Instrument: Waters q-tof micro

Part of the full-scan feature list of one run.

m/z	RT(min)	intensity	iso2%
530.454	3.60	1.8e3	-
888.563	3.60	4.6e3	-
490.460	3.60	4.2e3	-
894.537	3.60	2.5e3	-
861.527	3.60	2.4e3	-
784.572	3.60	1.9e3	-
581.307	3.60	1.6e3	-
550.485	3.60	1.5e3	-
835.532	3.61	1.0e4	-
339.289	3.61	2.7e3	-
651.531	3.62	1.0e4	-
911.564	3.62	4.6e3	21
930.604	3.62	2.4e3	-
929.515	3.62	2.2e3	-
818.508	3.62	7.0e3	-
928.591	3.62	3.2e3	-
912.556	3.62	2.2e3	21
838.602	3.62	1.4e3	110
803.539	3.62	1.1e4	-
783.563	3.63	7.8e3	-
743.542	3.63	2.2e3	-
714.545	3.63	1.7e3	-
880.584	3.63	8.4e3	-
788.589	3.63	2.4e3	-
923.502	3.63	2.1e3	-
676.532	3.63	1.8e3	-
765.564	3.63	1.4e3	-
385.347	3.63	2.2e3	-
870.537	3.63	1.7e3	-
734.562	3.65	5.4e3	-
1155.736	3.65	2.7e3	-
686.510	3.65	2.6e3	-
788.607	3.66	2.2e3	-
681.483	3.66	2.1e3	-
764.511	3.66	2.0e3	-
743.535	3.67	2.9e3	-
786.591	3.67	1.4e3	-
788.589	3.67	3.1e3	-
763.508	3.67	1.6e3	-
790.573	3.67	1.7e3	-
